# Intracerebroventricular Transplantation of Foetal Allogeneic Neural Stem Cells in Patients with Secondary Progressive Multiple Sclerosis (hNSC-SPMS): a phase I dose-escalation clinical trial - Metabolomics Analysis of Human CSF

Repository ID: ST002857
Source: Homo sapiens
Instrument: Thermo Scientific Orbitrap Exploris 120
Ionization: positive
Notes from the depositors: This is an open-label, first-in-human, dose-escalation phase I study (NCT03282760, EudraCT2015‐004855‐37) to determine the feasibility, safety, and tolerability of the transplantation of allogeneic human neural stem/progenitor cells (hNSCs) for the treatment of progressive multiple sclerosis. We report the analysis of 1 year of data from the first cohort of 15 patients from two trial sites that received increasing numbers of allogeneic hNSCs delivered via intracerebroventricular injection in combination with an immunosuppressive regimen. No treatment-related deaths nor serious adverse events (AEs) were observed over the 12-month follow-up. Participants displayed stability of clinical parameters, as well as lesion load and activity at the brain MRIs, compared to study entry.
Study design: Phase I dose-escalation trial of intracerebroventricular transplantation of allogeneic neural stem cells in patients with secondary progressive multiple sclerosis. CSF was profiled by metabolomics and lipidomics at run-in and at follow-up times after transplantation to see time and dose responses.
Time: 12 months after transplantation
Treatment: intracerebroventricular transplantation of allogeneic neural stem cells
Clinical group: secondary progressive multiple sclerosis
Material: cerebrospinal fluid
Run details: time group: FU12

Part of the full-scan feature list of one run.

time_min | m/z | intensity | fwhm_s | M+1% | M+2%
4.06 | 612.1685 | 5.2e4 | 11 | - | -
4.06 | 123.0555 | 5.0e4 | 2 | - | -
4.06 | 77.0012 | 4.2e4 | 2 | - | -
4.06 | 333.2908 | 3.9e4 | 2 | - | -
4.06 | 99.5145 | 7.6e4 | 3 | - | -
4.06 | 104.0305 | 5.0e4 | 3 | - | -
4.07 | 157.9885 | 8.7e4 | 23 | - | -
4.07 | 103.0094 | 8.3e4 | 7 | - | -
4.07 | 101.0118 | 7.3e4 | 5 | - | -
4.07 | 247.4678 | 5.1e4 | 5 | - | -
4.07 | 160.9644 | 4.5e4 | 5 | - | -
4.08 | 254.2196 | 4.8e4 | 4 | - | -
4.08 | 76.0394 | 4.2e4 | 2 | - | -
4.08 | 82.0223 | 4.2e4 | 3 | - | -
4.08 | 98.0161 | 7.8e4 | 2 | - | -
4.08 | 742.1975 | 4.3e4 | 4 | - | -
4.08 | 430.0888 | 4.0e4 | 11 | - | -
4.09 | 83.0388 | 5.0e4 | 3 | - | -
4.09 | 248.1476 | 4.0e4 | 2 | - | -
4.09 | 383.3310 | 4.5e4 | 2 | - | -
4.10 | 119.0294 | 9.1e4 | 3 | - | -
4.10 | 107.5176 | 5.6e4 | 4 | - | -
4.10 | 217.9985 | 5.3e4 | 11 | - | -
4.10 | 187.9593 | 4.5e4 | 5 | - | -
4.10 | 267.2683 | 4.3e4 | 3 | - | -
4.10 | 431.0860 | 3.8e4 | 2 | - | -
4.10 | 299.9127 | 5.1e4 | 18 | - | -
4.10 | 132.0656 | 3.9e4 | 2 | - | -
4.10 | 503.1078 | 7.3e4 | 11 | - | -
4.10 | 201.9836 | 6.7e4 | 10 | - | -
4.10 | 99.5150 | 6.1e4 | 3 | - | -
4.11 | 98.0160 | 5.8e4 | 2 | - | -
4.11 | 249.9573 | 5.5e4 | 9 | - | -
4.11 | 74.0601 | 4.4e4 | 9 | - | -
4.12 | 449.1138 | 4.8e4 | 3 | - | -
4.12 | 242.9825 | 5.8e4 | 17 | - | -
4.12 | 119.5139 | 4.1e4 | 4 | - | -
4.12 | 127.9795 | 3.9e4 | 2 | - | -
4.13 | 119.0295 | 8.6e4 | 4 | - | -
4.13 | 173.9886 | 9.7e4 | 12 | - | -
4.14 | 115.9643 | 3.5e5 | 14 | - | -
4.14 | 110.0086 | 5.6e4 | 2 | - | -
4.14 | 109.5155 | 4.8e4 | 5 | - | -
4.14 | 68.9935 | 3.3e5 | 2 | - | -
4.14 | 197.9925 | 6.1e4 | 18 | - | -
4.14 | 92.5036 | 4.7e4 | 3 | - | -
4.14 | 114.0915 | 3.8e4 | 5 | - | -
4.15 | 116.9621 | 5.5e4 | 27 | - | -
4.15 | 172.9961 | 4.3e4 | 4 | - | -
4.15 | 125.5356 | 4.1e4 | 7 | - | -
4.15 | 704.2121 | 5.1e4 | 27 | - | -
4.15 | 343.2480 | 5.1e4 | 23 | - | -
4.15 | 584.2051 | 5.2e4 | 20 | - | -
4.16 | 98.0161 | 5.7e4 | 2 | - | -
4.16 | 158.1652 | 4.3e4 | 24 | - | -
4.16 | 104.0708 | 4.1e4 | 11 | - | -
4.16 | 331.9155 | 4.9e4 | 6 | - | -
4.16 | 201.0083 | 4.0e4 | 9 | - | -
4.18 | 142.9619 | 4.9e4 | 11 | - | -
4.19 | 98.0160 | 5.5e4 | 2 | - | -
4.19 | 82.0223 | 4.3e4 | 2 | - | -
4.19 | 160.0968 | 4.2e4 | 30 | - | -
4.19 | 68.9935 | 2.8e5 | 16 | - | -
4.19 | 200.9913 | 4.5e4 | 11 | - | -
4.20 | 304.8915 | 8.2e4 | 21 | - | -
4.20 | 183.1016 | 4.0e4 | 7 | - | -
4.20 | 91.0087 | 4.2e4 | 10 | - | -
4.21 | 227.9828 | 1.1e5 | 18 | - | -
4.23 | 112.5198 | 1.4e5 | 3 | - | -
4.24 | 169.9976 | 6.0e4 | 22 | - | -
4.24 | 101.0114 | 5.0e4 | 9 | - | -
4.24 | 187.9595 | 3.8e4 | 6 | - | -
4.24 | 98.0163 | 5.0e4 | 4 | - | -
4.25 | 89.0109 | 4.4e4 | 7 | - | -
4.25 | 172.9957 | 3.9e4 | 3 | - | -
4.27 | 98.0603 | 4.2e4 | 44 | - | -
4.27 | 114.0172 | 7.4e4 | 2 | - | -
4.28 | 112.5197 | 1.0e5 | 3 | - | -
4.28 | 257.2669 | 3.9e4 | 20 | - | -
4.28 | 102.5530 | 3.8e4 | 5 | - | -
4.29 | 114.0171 | 5.3e4 | 4 | - | -
4.30 | 119.0295 | 9.0e4 | 10 | - | -
4.30 | 657.2273 | 3.9e4 | 21 | - | -
4.31 | 74.0601 | 4.1e4 | 3 | - | -
4.31 | 98.0162 | 3.9e4 | 25 | - | -
4.32 | 112.5197 | 9.1e4 | 5 | - | -
4.32 | 100.5130 | 4.0e4 | 2 | - | -
4.33 | 83.0388 | 4.0e4 | 7 | - | -
4.33 | 254.2196 | 3.9e4 | 46 | - | -
4.34 | 120.5257 | 4.6e4 | 18 | - | -
4.36 | 114.0172 | 4.9e4 | 4 | - | -
4.38 | 143.0703 | 4.0e4 | 5 | - | -
4.40 | 74.0601 | 3.9e4 | 6 | - | -
4.42 | 114.0170 | 4.6e4 | 8 | - | -
4.42 | 112.5198 | 7.1e4 | 6 | - | -
4.43 | 109.5155 | 4.3e4 | 9 | - | -
4.43 | 107.5176 | 4.2e4 | 11 | - | -
4.49 | 239.1489 | 3.9e4 | 11 | - | -
4.51 | 155.9932 | 4.3e4 | 5 | - | -
4.51 | 171.1380 | 3.9e4 | 16 | - | -
4.57 | 249.9572 | 4.1e4 | 24 | - | -
4.62 | 112.5197 | 4.7e4 | 8 | - | -
4.69 | 112.5198 | 4.7e4 | 5 | - | -
4.71 | 120.5257 | 4.1e4 | 26 | - | -
4.73 | 234.1320 | 4.3e4 | 2 | - | -
4.75 | 257.2669 | 3.9e4 | 16 | - | -
4.79 | 298.0861 | 4.1e4 | 23 | - | -
4.79 | 112.5198 | 4.1e4 | 6 | - | -
4.83 | 69.0698 | 4.1e4 | 4 | - | -
4.86 | 170.4880 | 4.1e4 | 12 | - | -
4.95 | 110.5219 | 1.5e5 | 4 | - | -
